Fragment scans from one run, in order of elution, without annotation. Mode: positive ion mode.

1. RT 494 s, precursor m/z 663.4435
#mz Abund
87.048 1514
89.064 1497
99.085 2930
103.043 2125
108.089 4250
117.095 5570
157.126 2335
175.137 4427
233.179 3431
313.200 2223
375.199 3010
389.251 3028
433.249 3204
447.300 2239
491.288 1739
549.326 2254
607.368 3108
634.430 3623
634.929 3847
638.503 1626
660.418 2335
661.461 10000

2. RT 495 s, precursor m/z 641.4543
#mz Abund
79.071 4583
81.077 2923
87.050 7598
103.046 2338
108.091 6616
115.080 6063
117.094 10000
133.089 4491
157.129 5293
166.134 2524
175.136 8404
233.177 3569
581.387 6247
581.715 5445
612.919 3107

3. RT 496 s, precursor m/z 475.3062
#mz Abund
251.050 8140
252.054 1422
269.059 400
307.112 10000
308.117 2413
363.174 9541
364.181 1575
419.236 1121
472.307 385

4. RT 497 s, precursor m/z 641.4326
#mz Abund
99.085 3169
108.090 4886
115.080 4848
117.095 9164
175.136 5344
371.249 2900
389.218 4504
447.255 7442
505.316 3931
535.351 3627
542.253 5000
581.715 4582
582.057 3589
586.726 4007
593.395 3513
612.416 10000
612.910 3245
621.374 3817
639.329 3055
639.430 3473

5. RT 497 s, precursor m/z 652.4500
#mz Abund
99.083 4429
103.046 3499
108.090 3286
115.080 3570
117.096 7678
131.074 3499
175.137 3928
375.194 4534
389.248 2749
433.249 2894
491.286 5000
549.324 3144
550.325 3144
596.063 4213
596.724 3178
607.364 10000
648.903 6177
649.409 6140
650.082 5321
650.415 6214
650.739 3786

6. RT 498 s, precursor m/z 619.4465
#mz Abund
79.068 1712
87.049 4671
108.091 3779
115.081 1830
117.096 4775
137.111 2841
157.126 4060
175.137 2350
289.945 1830
337.237 1830
393.966 2261
413.976 1547
415.970 1577
475.988 2485
477.990 4923
540.006 10000
558.010 1771
583.396 2439
583.903 1621
616.066 2217
616.396 2559
616.466 2143

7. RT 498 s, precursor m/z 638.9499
#mz Abund
87.048 4131
108.089 3184
115.083 3000
117.094 8813
157.127 2605
175.138 3738
176.140 2290
313.198 2578
331.211 2710
389.213 2316
447.251 4973
447.297 3184
563.385 2500
581.384 4316
612.413 10000
612.920 8657
622.386 2605
635.428 9736
635.734 4709
635.918 2737
636.069 6235
636.414 2421

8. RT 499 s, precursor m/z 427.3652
#mz Abund
81.074 305
95.089 341
97.105 357
121.104 346
135.122 422
137.099 504
149.099 1414
163.115 548
165.095 10000
166.097 1378
175.115 523
177.095 1460
189.095 439
189.130 447
191.111 1311
201.130 324
203.109 1093
204.119 379
205.126 1523
219.140 558
231.144 335
275.201 316

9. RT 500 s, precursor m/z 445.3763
#mz Abund
97.104 364
109.107 392
137.100 548
145.105 371
147.120 371
149.099 1071
163.116 580
165.094 10000
166.098 919
175.115 498
177.095 1248
187.114 622
189.093 360
191.112 1520
199.115 389
203.109 1395
205.126 2046
206.125 459
219.142 908
231.143 869
399.327 389
427.358 1102

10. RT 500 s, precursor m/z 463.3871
#mz Abund
83.090 390
97.106 353
137.101 342
149.099 1152
163.116 946
165.095 10000
166.098 1305
175.115 438
177.095 1537
187.114 365
189.095 324
191.110 1351
203.110 1002
203.145 405
205.126 2095
206.129 440
217.126 385
219.142 701
231.139 827
289.219 343
427.358 2487
428.363 1075

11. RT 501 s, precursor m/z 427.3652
#mz Abund
69.075 348
81.076 392
83.091 457
95.090 374
109.105 297
137.101 620
149.100 1322
163.116 913
164.120 293
165.095 10000
166.100 1003
175.115 606
177.095 1409
189.096 521
189.131 367
191.111 1454
203.109 738
204.115 328
205.124 1775
217.121 297
219.138 442
427.360 590

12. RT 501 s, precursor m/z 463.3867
#mz Abund
111.119 289
139.080 384
149.099 758
163.114 322
165.095 10000
166.098 1089
175.115 422
177.094 1445
189.128 408
191.109 1427
203.107 916
203.147 332
205.126 1589
206.129 385
217.127 476
219.141 889
231.141 674
233.159 437
331.263 271
345.280 289
427.357 2100
428.358 589

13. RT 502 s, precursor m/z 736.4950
#mz Abund
87.048 3737
99.084 2575
103.042 3038
108.089 4423
115.080 3104
117.095 10000
157.107 2945
157.126 6498
175.137 6328
186.128 3316
233.178 4317
313.204 2113
347.162 2101
389.250 3580
405.207 2087
447.292 3631
463.254 3645
467.311 2285
505.334 2166
521.300 2575
525.350 2087
707.477 2497

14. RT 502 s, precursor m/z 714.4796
#mz Abund
87.049 6205
99.084 2400
103.044 4368
108.091 5197
115.079 3535
117.095 10000
137.110 1896
157.126 7314
175.136 7834
205.111 1733
233.179 4648
255.158 2013
291.218 1615
331.216 1710
361.184 1615
389.256 2903
419.231 2001
447.296 2001
535.316 1815
651.391 2061
679.465 1674
709.440 2026

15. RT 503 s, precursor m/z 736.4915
#mz Abund
87.049 3387
99.085 6364
103.045 3714
108.090 3652
115.080 4060
117.095 8262
133.090 4590
137.112 3652
157.108 6078
175.137 10000
186.128 5388
233.179 7874
313.202 4305
331.209 4202
347.169 3347
389.254 6078
405.212 3427
409.268 3897
447.295 5918
505.336 4142
637.383 3264
695.422 3367

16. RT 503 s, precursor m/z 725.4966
#mz Abund
87.049 4820
99.085 4355
103.043 4460
108.088 5231
115.080 4700
117.095 8835
157.126 5917
175.137 7167
233.177 3772
306.282 6088
347.164 3584
405.210 5094
463.254 5882
521.294 3875
579.334 3978
637.374 4546
695.421 5077
721.964 4392
722.461 6482
722.957 5625
723.464 9160
723.798 10000

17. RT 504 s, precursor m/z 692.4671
#mz Abund
87.049 5246
99.086 2360
101.102 1347
103.041 2662
108.090 5377
115.079 3317
117.095 10000
137.110 3519
157.127 3496
175.136 6126
233.177 2884
375.209 1515
447.296 2127
549.325 1970
607.372 1548
630.411 1648
634.760 2082
663.448 3508
663.959 2673
664.451 1303
689.123 1270
689.443 1571

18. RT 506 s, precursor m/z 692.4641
#mz Abund
87.049 5270
99.086 3812
103.047 2170
108.090 6138
115.080 3115
117.095 10000
157.127 4326
175.139 5610
186.124 2681
233.176 5504
317.162 1906
375.200 2154
389.254 1752
433.241 5316
447.292 2356
491.287 2743
550.332 1783
607.368 3812
663.444 2449
665.410 2681
689.089 1830
689.482 1938

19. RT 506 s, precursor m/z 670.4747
#mz Abund
87.049 4032
99.086 2613
108.091 5726
115.080 2709
117.096 10000
118.101 1597
137.110 3306
157.127 4128
175.137 5743
233.180 3064
641.432 1355
667.447 1436
667.497 3435
668.460 1290
668.494 2032

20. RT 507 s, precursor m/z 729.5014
#mz Abund
99.086 2103
108.090 2461
115.080 1438
117.096 5246
131.074 1156
137.110 1845
157.108 1321
157.126 1820
175.138 3009
177.120 1006
233.178 2552
306.282 10000
307.284 2586
313.209 1014
389.256 997
391.240 856
447.295 2078
505.338 964
563.380 1205
692.458 947
692.958 1064
727.446 906

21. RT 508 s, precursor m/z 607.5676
#mz Abund
95.089 1110
109.107 1370
111.121 914
121.106 1497
135.121 1531
137.136 1035
149.137 1647
151.153 945
163.152 1364
179.183 1493
189.167 1407
191.184 1052
203.183 1171
205.197 1315
217.198 1140
243.214 1144
257.230 1931
259.245 959
285.261 1531
369.355 10000
370.357 3469
606.046 1133

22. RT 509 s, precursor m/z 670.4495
#mz Abund
87.050 77
99.084 108
117.057 94
117.096 417
157.128 155
175.137 231
233.177 166
313.202 125
389.224 147
389.259 174
419.264 78
447.256 73
447.296 177
505.295 71
505.340 102
610.061 89
610.419 172
621.403 69
641.435 228
641.940 238
642.439 100
670.441 10000

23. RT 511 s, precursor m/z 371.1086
#mz Abund
73.053 2568
109.105 739
147.122 767
149.048 1351
149.137 591
167.059 1654
225.044 1027
267.002 2681
268.003 1337
268.982 1781
269.977 535
281.054 1661
283.036 964
284.033 964
285.014 10000
286.014 1520
287.010 1484
299.063 5137
300.065 1027
301.061 626
355.075 690

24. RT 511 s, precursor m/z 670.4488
#mz Abund
81.039 86
87.050 98
117.058 116
117.095 328
132.106 107
157.126 104
175.136 250
186.129 141
361.221 81
389.217 146
447.287 122
505.301 161
610.073 98
610.403 215
610.736 111
611.072 80
619.398 81
641.435 391
641.940 206
642.447 135
667.490 115
670.440 10000

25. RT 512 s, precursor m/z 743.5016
#mz Abund
87.050 6841
99.086 3325
103.043 4442
108.091 8084
115.078 2779
117.094 10000
133.089 1637
137.111 4175
147.070 1625
157.125 6192
175.137 9291
186.127 1929
195.152 1573
215.163 2323
233.180 5176
389.254 2119
429.287 1561
447.292 1611
477.272 1535
505.331 1789
709.431 2132
714.486 1408

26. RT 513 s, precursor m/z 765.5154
#mz Abund
87.049 5640
99.086 3344
103.042 3142
108.090 8512
115.078 3687
117.094 9886
131.075 2856
137.112 3230
157.128 6212
166.132 3201
175.136 10000
233.179 6359
347.173 2310
389.252 4049
447.295 2582
505.339 2899
521.299 2210
579.329 2239
637.380 2770
736.507 3273
753.466 3344
763.518 2296

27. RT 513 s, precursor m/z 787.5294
#mz Abund
81.036 1753
87.050 3125
99.083 4201
103.046 2106
108.090 5247
115.079 4651
117.094 8119
131.075 2262
133.089 3252
137.110 2983
157.109 2248
157.128 3918
175.137 10000
176.139 2658
177.112 1966
186.129 3195
233.176 4441
313.198 1866
389.261 2093
447.296 2573
505.337 2545
595.368 1782

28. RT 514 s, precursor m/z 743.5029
#mz Abund
87.049 7520
99.085 4731
103.042 2273
108.090 4502
115.080 5194
117.096 6756
137.111 2608
157.126 6612
175.137 10000
186.127 2566
215.149 2229
233.175 3225
361.188 2121
389.255 2987
419.223 2154
447.289 2489
477.264 2403
505.337 1764
593.352 1819
651.398 2500
709.431 2467
714.479 1980

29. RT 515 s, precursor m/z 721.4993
#mz Abund
79.070 1287
87.048 6086
99.084 3807
108.091 5634
115.078 3872
117.095 10000
133.091 1330
137.111 2974
157.126 7375
166.130 2704
175.136 7419
186.127 1417
233.178 4770
375.202 1395
389.255 2780
447.294 1276
549.330 1449
608.372 1406
692.465 1925
718.120 2520
718.470 4651
718.793 1373

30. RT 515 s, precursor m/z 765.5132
#mz Abund
81.036 1698
87.048 2739
89.065 1616
103.044 1698
108.090 2055
115.080 4672
117.095 10000
157.109 2191
157.126 3357
175.138 5796
186.127 2999
233.176 4316
313.204 3055
377.223 1602
389.252 1739
447.305 2905
579.336 2355
609.378 1726
708.475 2041
728.991 2233
753.461 1945
763.547 2151

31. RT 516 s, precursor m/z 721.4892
#mz Abund
87.047 2577
99.085 3438
103.043 2136
108.091 3356
115.080 4438
117.095 10000
133.088 2345
157.126 5090
175.136 5764
233.176 4208
331.209 1767
375.200 1662
389.249 1682
433.255 1473
607.369 1430
608.372 1736
664.106 1388
692.466 1736
718.462 2819
718.788 1378
719.479 1378
719.523 2082

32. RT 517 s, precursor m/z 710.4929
#mz Abund
87.050 2236
99.085 3083
103.044 4458
115.080 1901
117.095 10000
157.127 2605
161.085 3818
175.134 4138
177.116 2141
306.277 4424
317.163 2061
375.198 5254
433.245 7446
491.285 4617
549.325 5781
607.369 4553
665.407 6104
667.410 1932
707.466 6040
707.977 2141
708.477 3801
708.962 1997

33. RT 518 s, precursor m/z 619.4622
#mz Abund
87.046 2615
99.084 2416
108.091 1865
115.080 2954
117.095 6357
118.099 1740
133.090 1689
137.111 2166
157.126 3767
175.135 3491
233.179 2416
389.254 1301
393.972 2303
415.970 1227
447.297 2190
455.992 2115
476.001 1501
477.988 4431
540.009 10000
558.020 2454
583.336 1401
617.425 3003

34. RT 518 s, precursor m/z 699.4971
#mz Abund
87.049 9079
89.065 3970
99.086 4709
108.089 5063
115.080 3537
117.095 9417
133.090 4122
137.110 4911
157.126 4658
175.137 7707
177.118 2876
233.177 3638
291.220 3307
306.281 4937
639.431 4096
639.760 10000
640.095 4096
670.456 3385
696.461 3410
697.085 4810
697.419 4426
697.754 3028

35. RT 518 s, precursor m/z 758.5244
#mz Abund
87.047 2801
99.084 3389
108.089 3021
115.079 7790
117.095 10000
131.074 2383
133.085 3047
157.110 2457
175.135 9777
206.144 2334
233.180 3170
333.189 2260
389.253 4717
405.210 2947
447.297 3195
505.344 3832
507.320 2481
565.362 3021
698.128 3489
698.472 2973
739.483 2900
756.818 2776

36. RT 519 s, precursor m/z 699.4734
#mz Abund
81.037 2224
87.049 3779
99.085 3876
108.089 7145
115.080 3128
117.095 10000
133.089 2598
157.126 7676
175.138 5848
233.179 5746
306.282 2480
313.202 2323
389.216 2578
621.387 2656
639.427 4211
639.768 2972
640.096 2204
670.459 4803
670.958 3859
697.086 4586
697.422 7635
697.763 3031

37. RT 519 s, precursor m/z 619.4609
#mz Abund
87.049 3794
99.085 4082
108.090 2274
115.078 2111
117.095 5630
133.091 3003
157.125 1973
175.135 3154
233.178 2123
331.215 1721
353.955 1256
389.251 1370
393.979 2073
413.981 2123
447.317 1595
455.983 2386
457.979 1332
475.991 3479
477.988 4849
540.006 10000
558.018 2927
617.429 3215

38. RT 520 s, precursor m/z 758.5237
#mz Abund
87.049 5000
89.064 5546
99.084 7863
108.092 5864
115.080 10000
117.094 9774
133.090 3547
175.137 8730
233.176 7228
389.253 6181
390.257 3773
405.213 3864
505.336 7179
698.131 5726
698.469 4045
698.794 4954
699.122 3727
699.455 7998
755.003 3727
755.460 6410
756.818 9725

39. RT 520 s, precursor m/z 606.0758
#mz Abund
115.079 2025
117.094 10000
133.092 2642
157.127 2074
175.134 2766
177.115 2494
313.198 1975
331.212 2766
389.253 4838
447.297 3581
481.266 2271
505.337 2322
506.330 2567
539.296 1975
553.314 2543
563.373 3530
597.351 4124
603.411 4740
604.354 2666
604.397 5134

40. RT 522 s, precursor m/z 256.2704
#mz Abund
70.068 5804
83.090 5715
84.087 6841
98.101 3507
109.106 3811
238.254 10000

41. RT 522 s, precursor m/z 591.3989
#mz Abund
87.050 5711
115.079 3805
117.096 6978
133.090 3619
175.138 3918
177.116 4402
233.180 3246
331.212 5036
353.201 3210
389.254 8733
393.218 3359
403.231 3135
429.287 2911
437.237 4477
447.299 10000
498.311 2836
505.337 5000
553.318 3096
588.881 3210
589.121 4178
589.376 5335
589.692 3619

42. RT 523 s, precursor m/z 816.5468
#mz Abund
99.084 3591
101.101 1895
108.092 2459
115.079 2579
117.096 10000
133.091 2619
137.110 1750
157.106 3238
157.123 2908
175.137 7617
186.125 2486
215.149 1842
233.177 3355
389.252 3921
447.298 2684
505.336 5239
565.327 2356
681.408 2052
739.458 1737
762.492 2303
762.833 1724
813.539 2039

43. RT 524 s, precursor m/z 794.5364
#mz Abund
87.049 4850
99.084 4198
108.091 5586
115.081 5251
117.094 10000
137.112 4314
157.107 5871
157.125 8096
175.138 6924
186.127 5520
215.147 3362
233.176 6257
291.215 2492
313.205 4133
389.254 7610
405.214 2810
447.297 4063
505.332 5837
753.462 5671
791.512 3998
791.855 4884
792.183 4819

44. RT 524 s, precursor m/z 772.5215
#mz Abund
87.049 4248
99.084 2723
108.090 6760
115.081 2076
117.094 10000
131.075 1790
137.112 3135
157.107 3348
157.127 3580
175.137 8117
186.127 2723
205.110 1758
291.221 1886
389.251 2151
419.227 2532
447.293 3782
477.270 3104
505.333 2119
535.310 2606
593.351 1685
651.395 1801
767.484 2532

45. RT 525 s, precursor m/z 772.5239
#mz Abund
87.048 2947
99.086 3282
103.043 2726
108.090 6855
115.079 4849
117.095 8575
133.090 1891
137.112 1764
157.126 6648
175.135 10000
233.178 4536
361.187 1926
389.254 4314
419.232 3330
447.293 3724
477.264 2541
505.335 2692
563.382 2076
593.351 2738
651.393 2413
709.430 2355
767.476 2854

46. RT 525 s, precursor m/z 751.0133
#mz Abund
87.050 1187
99.085 1404
103.042 1183
108.090 1871
115.078 1586
117.096 3488
137.112 1248
157.126 1651
175.136 1508
176.142 771
233.178 1664
389.253 1239
433.243 1023
491.286 737
563.372 923
607.364 1174
747.486 6493
747.820 10000
748.153 5836
748.488 4532
748.824 1871
749.468 845

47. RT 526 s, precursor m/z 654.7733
#mz Abund
87.051 3415
103.044 3956
115.080 3981
117.095 8968
133.088 4521
157.127 3760
175.137 10000
177.116 4226
313.200 4251
331.215 3661
389.252 6265
419.256 3341
447.293 6389
505.338 3586
595.408 3294
595.733 3341
596.068 4177
600.079 3636
600.756 3120
652.413 3906
652.742 3539
653.053 6240

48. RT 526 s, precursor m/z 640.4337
#mz Abund
87.047 3249
89.063 4093
102.074 3373
117.093 7997
133.089 7061
157.126 4435
175.138 9649
197.117 4062
233.177 4185
371.247 3591
389.254 6310
447.300 10000
461.274 3186
491.295 3591
549.342 3436
563.378 4280
580.724 3717
621.417 3281
637.403 6373
638.073 3405
638.400 6467
638.718 5027

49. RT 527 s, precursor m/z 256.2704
#mz Abund
69.076 312
70.071 1041
71.090 312
79.061 324
83.092 1099
84.086 2529
97.104 381
98.101 357
112.115 435
182.193 582
238.256 1870
256.267 10000

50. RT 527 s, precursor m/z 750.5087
#mz Abund
87.049 1088
99.084 615
101.101 649
103.046 738
108.090 692
117.095 1183
157.124 638
166.134 611
175.136 2082
233.180 814
375.200 688
433.245 838
665.406 914
688.467 645
693.783 630
721.491 688
723.449 868
747.485 7360
747.824 10000
748.156 6921
748.490 4180
748.826 1452

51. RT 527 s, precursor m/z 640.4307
#mz Abund
87.049 3500
99.085 4682
115.080 6612
117.096 10000
133.089 6046
157.126 2932
175.137 6250
177.115 3909
331.209 2590
389.258 5908
447.295 3113
487.332 2227
505.331 2227
525.287 3591
539.303 2227
583.321 2773
585.388 3408
637.397 2795
637.735 3318
638.064 2341
638.381 5090
638.723 4658

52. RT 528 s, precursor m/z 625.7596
#mz Abund
87.050 1191
115.080 2003
117.095 2879
157.130 1835
175.134 1359
233.179 1352
331.208 925
389.250 2066
391.243 1009
447.292 1394
477.992 854
505.328 1204
540.002 1121
541.020 1323
558.014 1043
570.724 1001
597.348 931
622.031 7800
622.724 1933
623.032 10000
623.393 1933
624.036 2437

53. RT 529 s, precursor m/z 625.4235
#mz Abund
87.050 382
89.065 335
99.086 414
117.094 591
133.091 375
157.124 300
175.136 496
389.248 382
437.241 286
447.290 517
455.986 338
477.991 698
505.337 492
540.008 1022
541.005 342
558.015 450
621.936 335
622.028 10000
622.722 328
623.031 2413
623.397 438
623.718 317

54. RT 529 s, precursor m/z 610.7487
#mz Abund
87.051 8354
99.085 4071
108.092 3629
115.080 5823
117.095 10000
175.137 5510
177.116 5743
233.179 4829
349.182 2950
371.242 3369
389.220 3054
389.255 4778
407.188 5248
447.249 2897
447.291 7152
476.282 3707
476.778 3159
505.329 4621
564.352 3290
608.046 5692
608.383 6107
608.715 4752

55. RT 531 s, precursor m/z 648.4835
#mz Abund
79.072 2786
87.050 5898
89.064 2527
99.086 5952
108.091 3704
115.081 5171
117.095 10000
157.127 4517
175.137 6558
233.180 2734
313.197 1678
371.238 2007
389.247 2111
447.293 1833
477.276 1730
625.740 3547
626.088 3044
644.736 1816
645.078 5884
645.418 4915
645.469 2371
645.730 2197

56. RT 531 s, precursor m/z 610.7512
#mz Abund
89.062 3710
99.086 6025
117.095 10000
133.091 6025
144.081 3684
157.125 3846
175.136 6535
233.178 3790
313.202 3548
331.206 2932
371.246 4194
389.255 8470
407.187 3470
437.233 3389
447.295 6480
476.275 4356
505.326 5833
563.377 4005
608.046 3629
608.406 2932
609.038 5833

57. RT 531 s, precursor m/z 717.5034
#mz Abund
87.048 2585
99.086 3323
108.087 3323
115.081 3083
117.059 9487
117.095 10000
133.090 3154
175.097 3040
175.138 6606
233.148 2485
233.180 3865
389.218 6719
447.257 6167
505.299 6235
563.337 7104
621.382 7300
663.777 2727
679.421 7344
680.431 4390
714.479 6235
714.990 5112
715.464 3210

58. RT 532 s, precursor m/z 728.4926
#mz Abund
87.049 2893
99.085 3929
108.090 5630
115.077 2861
117.096 8691
157.127 2601
175.135 10000
186.126 2883
233.179 5249
306.285 2253
331.213 2162
389.254 4448
419.260 1982
447.260 2500
447.289 4267
505.336 4762
563.372 1948
621.386 2409
674.110 2185
679.461 2263
699.483 4054
699.975 2263

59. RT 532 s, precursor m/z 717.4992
#mz Abund
87.049 3494
99.085 4658
115.081 4963
117.059 7671
117.095 10000
157.127 5430
175.101 3115
175.137 8369
186.125 3420
313.199 2883
389.218 7656
447.262 6538
505.302 7061
563.342 8223
564.346 3435
621.385 7920
622.398 2546
658.778 3188
659.109 2896
679.422 5679
680.432 2590
714.471 3391

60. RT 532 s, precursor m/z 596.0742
#mz Abund
87.049 3532
89.065 2597
108.089 2861
115.080 4736
117.096 10000
133.089 4254
175.137 6058
177.115 3029
233.179 2717
331.201 2644
389.251 8344
393.215 6659
447.295 4857
448.300 2741
451.256 2620
505.325 3414
509.295 3102
563.381 3317
567.339 3775
593.375 4688
593.703 2620
594.042 3463

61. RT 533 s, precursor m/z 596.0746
#mz Abund
87.049 3721
99.085 2192
115.079 5391
117.095 10000
133.090 2226
144.078 2104
157.103 2035
157.125 3324
166.133 2314
175.137 5218
177.118 2662
313.200 3583
331.213 2800
389.252 4782
393.211 5913
447.297 4522
451.249 2921
505.338 4522
509.296 5026
567.335 4349
593.367 2609
594.363 2087

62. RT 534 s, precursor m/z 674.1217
#mz Abund
87.050 712
89.064 682
99.086 626
115.079 935
117.095 1984
133.090 842
144.082 580
157.125 503
175.136 777
177.116 821
389.254 691
435.259 601
614.745 1175
615.082 990
641.443 509
670.455 5206
670.960 10000
671.458 4634
671.748 718
671.959 1539
672.404 1021
672.448 790

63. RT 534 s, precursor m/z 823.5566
#mz Abund
99.085 3635
108.090 6108
115.079 4592
117.096 10000
157.110 4097
157.122 5169
166.132 2987
175.138 8240
186.129 2150
215.153 3020
233.180 7270
389.256 2816
447.295 4470
505.333 4250
521.299 2423
579.334 2372
695.418 3038
753.460 2679
811.510 2406
812.509 2184
821.575 2304
822.050 2235

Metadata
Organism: Mus musculus
Instrument: impact
Preparation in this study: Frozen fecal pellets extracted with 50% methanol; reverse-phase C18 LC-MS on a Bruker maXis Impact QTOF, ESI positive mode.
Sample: latitude and longitude as deposited: 32.84 N, 117.26 W; extract: 50% methanol; method: LC-MS C18 positive ESI, maXis Impact; material: feces; treatment: uninfected control; time: day 10 post-infection; health: healthy; infection phase: post
Tags: Chagas, fecal, Trypanosoma cruzi
